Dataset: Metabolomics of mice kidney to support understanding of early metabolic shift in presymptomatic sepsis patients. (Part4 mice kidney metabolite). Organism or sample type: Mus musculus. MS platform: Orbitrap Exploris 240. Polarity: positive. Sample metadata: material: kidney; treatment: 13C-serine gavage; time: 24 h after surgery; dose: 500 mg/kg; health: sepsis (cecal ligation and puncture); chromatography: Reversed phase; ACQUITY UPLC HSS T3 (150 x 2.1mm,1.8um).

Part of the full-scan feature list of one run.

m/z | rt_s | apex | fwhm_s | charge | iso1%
273.084 | 258 | 3.8e6 | 4 | 1 | 13
295.066 | 258 | 3.4e6 | 3 | 1 | 12
80.049 | 258 | 2.6e6 | 17 | 1 | 6
224.128 | 260 | 2.5e7 | 5 | 1 | 12
288.203 | 260 | 4.0e6 | 3 | 1 | 13
232.129 | 260 | 2.0e6 | 3 | 1 | 10
248.149 | 260 | 2.7e6 | 3 | 1 | 12
219.134 | 265 | 5.6e6 | 3 | 1 | 11
246.145 | 265 | 1.5e6 | 3 | 1 | 11
182.081 | 266 | 2.3e7 | 3 | 1 | 10
165.055 | 266 | 9.1e6 | 3 | 1 | 10
136.076 | 266 | 4.1e6 | 3 | 1 | 9
288.203 | 267 | 2.2e7 | 4 | 1 | 12
338.182 | 267 | 5.2e6 | 3 | 1 | 15
158.154 | 268 | 2.5e6 | 3 | 1 | 8
345.224 | 269 | 1.7e6 | 3 | 1 | 15
269.161 | 270 | 2.6e6 | 4 | 1 | 12
202.180 | 272 | 3.7e7 | 3 | 1 | 12
306.155 | 272 | 6.3e6 | 3 | 1 | 14
282.120 | 272 | 6.7e6 | 3 | 1 | 11
371.113 | 272 | 2.2e6 | 3 | 1 | 18
384.551 | 274 | 2.8e6 | 3 | 3 | 60
213.123 | 274 | 2.6e6 | 17 | 1 | 12
248.149 | 274 | 2.5e6 | 3 | 1 | 12
187.108 | 274 | 1.8e6 | 3 | - | -
153.041 | 274 | 6.3e6 | 3 | 1 | 8
276.101 | 274 | 1.5e6 | 4 | 1 | 11
260.160 | 276 | 5.1e6 | 3 | 1 | 12
175.108 | 277 | 3.7e6 | 3 | 1 | 7
104.071 | 277 | 1.9e6 | 3 | - | -
171.149 | 277 | 1.9e7 | 3 | 1 | 10
306.155 | 277 | 5.2e6 | 3 | 1 | 14
233.150 | 277 | 3.5e6 | 3 | 1 | 11
267.059 | 277 | 2.8e6 | 3 | 1 | 10
113.035 | 277 | 2.4e6 | 3 | - | -
350.181 | 278 | 3.5e6 | 5 | - | -
221.095 | 278 | 2.1e6 | 3 | 1 | 8
247.129 | 280 | 2.0e6 | 3 | 1 | 12
338.182 | 281 | 4.7e6 | 3 | 1 | 16
338.075 | 281 | 1.5e6 | 3 | 1 | 11
260.160 | 281 | 8.8e6 | 3 | 1 | 12
123.055 | 284 | 2.3e8 | 3 | 1 | 0
124.059 | 284 | 1.5e7 | 3 | 1 | 2
260.197 | 284 | 1.5e6 | 3 | 1 | 13
215.139 | 285 | 2.1e6 | 3 | 1 | 12
194.118 | 286 | 7.3e6 | 7 | 1 | 12
233.150 | 286 | 5.8e6 | 3 | 1 | 12
271.140 | 286 | 4.9e6 | 3 | 1 | 11
294.181 | 286 | 1.9e6 | 3 | 1 | 18
267.134 | 287 | 2.7e6 | 3 | 1 | 14
219.712 | 287 | 2.0e6 | 3 | 2 | 29
276.144 | 291 | 2.2e7 | 3 | 1 | 13
288.203 | 291 | 3.3e6 | 4 | 1 | 12
205.118 | 293 | 1.8e6 | 3 | 1 | 9
172.133 | 294 | 9.5e6 | 3 | 1 | 10
261.145 | 296 | 2.9e6 | 3 | 1 | 11
251.064 | 296 | 5.3e6 | 3 | 1 | 10
113.035 | 296 | 2.2e6 | 3 | 1 | 4
203.139 | 301 | 1.1e7 | 3 | 1 | 10
86.096 | 301 | 3.4e6 | 3 | 1 | 5
288.203 | 302 | 1.3e7 | 3 | 1 | 13
247.111 | 302 | 3.7e6 | 3 | 1 | 10
387.272 | 303 | 1.6e6 | 3 | 1 | 18
137.046 | 303 | 2.7e7 | 3 | 1 | 7
262.165 | 303 | 1.6e7 | 3 | 1 | 12
322.187 | 303 | 1.3e7 | 3 | 1 | 15
269.088 | 303 | 8.0e6 | 3 | 1 | 13
559.151 | 303 | 6.4e6 | 3 | 1 | 27
537.169 | 303 | 5.8e6 | 3 | 1 | 27
261.145 | 303 | 5.2e6 | 3 | 1 | 11
291.070 | 303 | 4.1e6 | 4 | 1 | 12
529.225 | 303 | 2.3e6 | 3 | - | -
362.086 | 304 | 2.1e7 | 3 | 1 | 13
310.176 | 304 | 1.6e6 | 8 | 1 | 19
217.118 | 305 | 1.5e6 | 3 | - | -
307.122 | 305 | 1.5e6 | 3 | 1 | 15
284.099 | 307 | 1.9e6 | 3 | 1 | 11
152.057 | 307 | 1.8e6 | 3 | 1 | 7
189.123 | 308 | 2.1e6 | 3 | 1 | 8
203.139 | 309 | 1.1e7 | 3 | 1 | 11
86.096 | 309 | 3.0e6 | 3 | 1 | 5
151.096 | 309 | 4.4e6 | 3 | 1 | 7
89.060 | 309 | 1.6e6 | 3 | 1 | 4
346.091 | 310 | 5.8e6 | 3 | 1 | 12
137.046 | 311 | 1.6e7 | 3 | 1 | 6
275.075 | 311 | 3.8e6 | 3 | 1 | 12
505.179 | 311 | 1.7e6 | 3 | - | -
487.299 | 312 | 1.8e6 | 3 | 1 | 25
556.309 | 314 | 1.8e6 | 3 | 1 | 29
189.123 | 315 | 1.2e7 | 3 | 1 | 9
152.057 | 316 | 3.6e6 | 3 | 1 | 6
219.134 | 316 | 3.8e6 | 3 | 1 | 12
260.197 | 318 | 3.7e6 | 3 | 1 | 12
235.111 | 319 | 1.6e6 | 3 | 1 | 10
132.102 | 319 | 1.6e6 | 3 | - | -
217.155 | 320 | 1.6e7 | 3 | 1 | 11
153.041 | 320 | 2.2e6 | 3 | 1 | 8
201.123 | 322 | 2.0e6 | 3 | 1 | 10
235.658 | 322 | 1.9e6 | 3 | 2 | 20
290.160 | 322 | 2.6e6 | 3 | 1 | 13
268.104 | 323 | 1.2e7 | 3 | 1 | 12
303.145 | 324 | 1.8e6 | 3 | 1 | 15
294.181 | 324 | 2.5e6 | 3 | 1 | 15
243.183 | 325 | 7.1e6 | 3 | 2 | 29
485.359 | 325 | 1.8e6 | 3 | 1 | 25
260.161 | 326 | 1.7e6 | 3 | 1 | 12
267.134 | 326 | 1.6e6 | 3 | 1 | 14
164.074 | 328 | 5.1e6 | 3 | 1 | 7
288.203 | 329 | 4.6e6 | 3 | 1 | 12
157.110 | 331 | 2.0e6 | 3 | 1 | 10
574.314 | 331 | 1.7e6 | 2 | - | -
231.134 | 331 | 1.6e6 | 3 | 1 | 10
174.136 | 332 | 1.2e8 | 3 | 1 | 9
128.131 | 332 | 4.3e7 | 3 | 1 | 8
127.125 | 332 | 9.0e6 | 3 | - | -
173.130 | 332 | 7.6e6 | 3 | - | -
265.079 | 332 | 4.9e6 | 3 | 1 | 12
196.118 | 332 | 3.7e6 | 3 | 1 | 10
274.212 | 332 | 2.4e6 | 3 | 1 | 14
127.050 | 332 | 2.3e6 | 3 | - | -
221.095 | 333 | 3.3e6 | 3 | - | -
232.154 | 333 | 2.6e6 | 3 | 1 | 13
359.240 | 333 | 2.5e6 | 3 | 1 | 16
302.160 | 333 | 1.8e6 | 3 | 1 | 20
360.214 | 333 | 1.6e6 | 3 | 2 | 37
322.187 | 333 | 8.4e6 | 3 | 1 | 15
227.139 | 333 | 1.9e6 | 3 | 1 | 13
233.150 | 334 | 3.7e6 | 3 | 1 | 10
166.086 | 335 | 9.4e7 | 3 | 1 | 10
120.081 | 335 | 5.5e7 | 3 | 1 | 0
121.084 | 335 | 4.7e6 | 3 | 1 | 4
188.068 | 335 | 3.8e6 | 3 | - | -
149.060 | 335 | 2.4e6 | 3 | 1 | 10
550.164 | 335 | 1.8e6 | 3 | - | -
249.127 | 336 | 8.9e6 | 3 | 1 | 11
243.183 | 338 | 9.5e6 | 3 | 2 | 30
570.325 | 338 | 3.4e6 | 3 | 1 | 28
485.359 | 338 | 1.8e6 | 3 | 1 | 29
260.160 | 338 | 1.6e6 | 3 | 1 | 11
203.139 | 339 | 2.3e6 | 3 | 1 | 10
302.219 | 339 | 2.2e6 | 3 | 1 | 13
253.118 | 339 | 7.2e6 | 3 | 1 | 13
275.100 | 339 | 1.6e6 | 3 | 1 | 13
302.196 | 340 | 1.8e6 | 3 | 1 | 17
195.123 | 341 | 1.1e7 | 3 | 1 | 9
281.150 | 341 | 6.1e6 | 3 | 1 | 15
219.134 | 342 | 6.8e6 | 3 | 1 | 10
494.261 | 342 | 1.5e6 | 3 | 1 | 24
203.139 | 344 | 1.0e7 | 3 | 1 | 10
246.145 | 345 | 2.8e6 | 3 | 1 | 11
384.772 | 345 | 2.0e6 | 3 | 2 | 47
261.145 | 347 | 1.7e6 | 3 | 1 | 13
220.118 | 348 | 6.9e7 | 3 | 1 | 10
242.100 | 348 | 1.4e7 | 3 | 1 | 11
260.161 | 348 | 1.1e7 | 3 | 1 | 11
461.211 | 348 | 4.7e6 | 3 | 1 | 21
243.134 | 348 | 3.1e6 | 3 | 1 | 12
242.150 | 348 | 2.8e6 | 3 | 1 | 11
202.107 | 348 | 2.4e6 | 3 | 1 | 9
90.055 | 348 | 1.6e6 | 3 | - | -
282.143 | 348 | 1.6e6 | 3 | 1 | 13
237.123 | 349 | 2.0e6 | 3 | 1 | 14
196.097 | 349 | 7.9e6 | 3 | 1 | 11
179.070 | 349 | 2.3e6 | 3 | - | -
249.127 | 349 | 1.9e6 | 3 | 1 | 11
206.139 | 349 | 1.6e6 | 3 | 1 | 11
265.122 | 350 | 1.9e6 | 3 | 1 | 11
189.123 | 351 | 2.2e6 | 3 | 1 | 8
223.108 | 351 | 2.9e6 | 3 | 1 | 10
203.139 | 352 | 1.9e7 | 3 | 1 | 9
115.039 | 352 | 6.9e6 | 2 | 1 | 9
132.102 | 352 | 3.2e6 | 3 | 1 | 6
225.121 | 352 | 2.8e6 | 3 | 1 | 11
233.149 | 353 | 1.3e7 | 3 | 1 | 11
304.176 | 353 | 1.1e7 | 3 | 1 | 16
384.772 | 353 | 2.5e6 | 3 | 2 | 46
316.212 | 355 | 1.1e7 | 3 | 1 | 17
231.170 | 357 | 1.5e7 | 3 | 1 | 12
250.093 | 358 | 5.9e6 | 3 | 1 | 11
288.192 | 358 | 1.9e6 | 3 | 1 | 15
336.203 | 359 | 2.0e6 | 3 | 1 | 15
243.134 | 359 | 4.3e6 | 3 | 1 | 11
261.144 | 359 | 2.9e6 | 3 | 1 | 12
203.139 | 360 | 2.0e7 | 3 | 1 | 10
239.149 | 360 | 1.0e7 | 3 | 1 | 11
86.096 | 360 | 6.7e6 | 3 | 1 | 5
233.149 | 360 | 4.6e6 | 3 | 1 | 12
225.121 | 360 | 3.3e6 | 3 | 1 | 11
247.129 | 361 | 3.6e6 | 3 | 1 | 11
475.265 | 361 | 1.7e6 | 3 | 2 | 46
423.258 | 362 | 2.8e6 | 3 | 2 | 50
274.176 | 363 | 3.3e6 | 3 | 1 | 11
410.227 | 363 | 1.4e7 | 3 | 2 | 42
235.111 | 363 | 2.8e6 | 3 | - | -
295.165 | 364 | 4.9e6 | 3 | 1 | 15
253.118 | 364 | 4.0e6 | 3 | 1 | 13
586.772 | 364 | 2.5e6 | 3 | 2 | 50
606.877 | 365 | 1.8e6 | 3 | 2 | 67
302.219 | 365 | 5.9e6 | 3 | 1 | 14
500.259 | 365 | 3.5e6 | 3 | 2 | 50
